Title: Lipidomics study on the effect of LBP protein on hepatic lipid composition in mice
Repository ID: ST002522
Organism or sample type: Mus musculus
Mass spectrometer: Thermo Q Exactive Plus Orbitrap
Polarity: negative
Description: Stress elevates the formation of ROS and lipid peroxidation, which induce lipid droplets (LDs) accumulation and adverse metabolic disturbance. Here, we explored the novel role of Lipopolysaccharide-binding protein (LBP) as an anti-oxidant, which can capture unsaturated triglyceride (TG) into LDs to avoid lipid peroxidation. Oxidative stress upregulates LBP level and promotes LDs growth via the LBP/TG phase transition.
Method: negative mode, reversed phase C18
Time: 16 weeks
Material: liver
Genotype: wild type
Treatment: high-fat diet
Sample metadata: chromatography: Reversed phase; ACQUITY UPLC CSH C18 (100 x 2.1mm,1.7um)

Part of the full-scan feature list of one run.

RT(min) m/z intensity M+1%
1.55 214.9517 5.7e4 -
1.55 269.1375 5.4e4 -
1.57 283.1894 3.0e5 -
1.57 764.2748 1.8e5 -
1.57 602.2985 1.5e5 -
1.57 780.2491 1.0e5 -
1.57 691.3355 9.0e4 -
1.57 258.9152 8.4e4 -
1.57 758.2526 7.3e4 -
1.57 203.0584 5.9e4 -
1.57 664.2888 5.8e4 -
1.57 243.1220 5.6e4 -
1.60 740.2753 3.3e5 -
1.60 293.2102 3.1e5 -
1.60 309.2051 1.6e5 -
1.60 742.2830 1.4e5 -
1.60 756.2477 1.2e5 -
1.60 557.2847 1.1e5 -
1.60 266.0740 1.1e5 -
1.60 1155.6565 9.5e4 -
1.60 700.3374 9.5e4 -
1.60 312.2240 8.6e4 -
1.60 343.2253 6.7e4 -
1.60 219.0854 6.3e4 -
1.62 213.0475 2.3e5 -
1.62 578.2988 2.2e5 -
1.62 660.2492 1.6e5 -
1.62 676.2229 1.4e5 -
1.62 786.2699 1.2e5 -
1.62 314.2396 1.1e5 -
1.62 335.2208 9.2e4 -
1.62 725.3041 8.7e4 -
1.62 546.2779 7.6e4 -
1.62 443.2983 6.3e4 -
1.62 339.2517 5.6e4 -
1.64 608.2362 3.3e5 35
1.64 718.2836 3.1e5 30
1.64 716.2751 2.9e5 37
1.64 1067.6037 1.9e5 -
1.64 667.3362 1.8e5 -
1.64 306.0744 1.4e5 -
1.64 654.2318 1.4e5 -
1.64 636.2869 1.3e5 -
1.64 295.0820 1.0e5 -
1.64 646.2857 1.0e5 -
1.64 640.2884 9.7e4 -
1.64 732.2457 9.7e4 -
1.64 824.2349 9.0e4 -
1.64 229.1063 8.4e4 -
1.64 204.9916 6.7e4 -
1.66 1043.6053 2.9e5 70
1.66 301.5406 1.8e5 -
1.66 303.2307 1.8e5 -
1.66 1107.6571 1.7e5 80
1.66 606.2984 1.5e5 -
1.66 734.2556 1.1e5 -
1.66 808.2617 9.4e4 -
1.66 741.2777 9.3e4 -
1.66 337.2362 6.2e4 -
1.68 608.3537 2.8e5 -
1.68 724.3011 2.7e5 -
1.68 652.2233 2.5e5 -
1.68 319.2253 2.1e5 -
1.68 1131.6554 1.9e5 55
1.68 842.3896 1.6e5 -
1.68 612.2907 1.5e5 54
1.68 698.2189 1.3e5 -
1.68 674.2880 1.0e5 -
1.68 269.1739 5.5e4 -
1.71 1019.6051 2.4e5 64
1.71 217.0279 1.8e5 -
1.71 680.3390 1.8e5 -
1.71 285.2050 1.6e5 -
1.71 552.2700 1.5e5 -
1.71 676.3407 1.4e5 -
1.71 379.0801 1.4e5 -
1.71 616.2887 1.0e5 -
1.71 207.0645 6.9e4 -
1.71 204.0284 6.2e4 -
1.71 299.2206 6.1e4 -
1.73 700.3011 3.2e5 31
1.73 554.2985 2.8e5 34
1.73 636.2500 2.6e5 31
1.73 694.2840 2.4e5 -
1.73 630.2324 2.1e5 -
1.73 643.3369 1.6e5 -
1.73 762.2706 1.3e5 -
1.73 1083.6551 1.2e5 -
1.73 784.2624 1.1e5 -
1.73 768.2891 1.1e5 -
1.73 778.2440 1.0e5 -
1.73 267.1947 8.4e4 -
1.73 720.2099 8.4e4 -
1.73 279.2307 8.2e4 -
1.75 339.1974 2.4e5 -
1.75 503.2836 2.4e5 -
1.75 528.2692 1.8e5 -
1.75 298.2447 1.2e5 -
1.75 518.2461 1.1e5 -
1.75 577.2726 6.4e4 -
1.77 317.2098 1.9e5 -
1.77 295.0819 1.1e5 -
1.77 229.9506 8.4e4 -
1.77 704.2353 7.6e4 -
1.77 479.3343 6.6e4 -
1.77 279.0368 6.2e4 -
1.77 243.1220 5.9e4 -
1.77 429.1234 5.9e4 -
1.77 215.0667 5.2e4 -
1.80 496.2650 2.9e5 18
1.80 726.3160 8.4e4 -
1.80 522.2805 8.4e4 -
1.80 560.2352 8.3e4 -
1.80 682.3293 8.0e4 -
1.80 271.1897 7.1e4 -
1.80 551.2568 6.4e4 -
1.80 208.9831 4.0e4 -
1.82 526.3119 2.6e5 -
1.82 404.1019 9.4e4 -
1.82 275.0181 6.8e4 -
1.82 348.9376 6.6e4 -
1.82 263.0068 5.2e4 -
1.82 400.9064 4.4e4 -
1.84 658.3295 3.2e5 31
1.84 286.9677 1.7e5 -
1.84 612.2504 9.1e4 -
1.84 634.3684 8.2e4 -
1.84 280.9362 6.3e4 -
1.84 416.9249 4.9e4 -
1.84 283.0664 4.8e4 -
1.84 254.9150 4.2e4 -
1.84 205.0237 3.9e4 -
1.86 462.2655 1.5e5 -
1.86 674.3023 7.7e4 -
1.86 292.9847 7.5e4 -
1.86 594.2780 6.4e4 -
1.86 264.9326 5.7e4 -
1.86 525.3614 5.5e4 -
1.86 490.9295 5.4e4 -
1.86 323.9765 4.6e4 -
1.86 216.0342 4.5e4 -
1.86 498.2863 4.4e4 -
1.89 318.7350 3.6e5 -
1.89 552.3273 1.6e5 38
1.89 249.1477 6.3e4 -
1.89 258.9144 6.0e4 -
1.91 469.0182 1.0e5 -
1.91 422.9419 9.4e4 -
1.91 456.8593 9.1e4 -
1.91 247.8080 9.0e4 -
1.91 440.8859 8.3e4 -
1.91 236.0133 8.3e4 -
1.91 238.9169 7.5e4 -
1.91 570.2755 7.4e4 -
1.91 523.0864 6.1e4 -
1.91 384.9329 6.1e4 -
1.91 524.8461 6.0e4 -
1.91 438.9158 5.2e4 -
1.91 277.9710 5.2e4 -
1.91 324.9221 4.6e4 -
1.91 203.0907 4.5e4 -
1.91 257.1012 3.9e4 -
1.93 326.9019 1.1e5 -
1.93 354.9548 1.1e5 -
1.93 253.9634 1.0e5 -
1.93 431.2624 8.5e4 -
1.93 367.9038 6.8e4 -
1.93 468.8934 5.2e4 -
1.93 514.8894 5.2e4 -
1.93 551.1698 4.4e4 -
1.93 321.9504 4.1e4 -
1.95 316.9456 1.2e5 -
1.95 446.9030 9.4e4 -
1.95 464.2755 7.3e4 -
1.95 473.2797 7.1e4 -
1.95 360.9719 6.1e4 -
1.95 249.8060 4.5e4 -
1.95 685.1377 4.2e4 -
1.95 294.9517 4.2e4 -
1.95 228.9746 4.0e4 -
1.95 513.3399 4.0e4 -
1.98 585.3012 1.1e5 -
1.98 204.9550 4.3e4 -
2.00 616.3584 1.6e5 34
2.02 540.3652 3.1e5 -
2.02 511.2876 1.3e5 -
2.02 309.1686 8.4e4 -
2.02 753.2363 7.4e4 -
2.02 239.0906 6.0e4 -
2.02 271.1016 5.4e4 -
2.04 619.3359 3.2e5 -
2.04 598.2853 3.1e5 31
2.04 760.2621 2.2e5 49
2.04 214.9958 1.4e5 -
2.04 622.2351 1.1e5 -
2.04 882.4434 9.7e4 -
2.04 1187.6060 7.9e4 -
2.07 686.2558 2.9e5 38
2.07 806.2584 2.3e5 53
2.07 654.3069 2.0e5 -
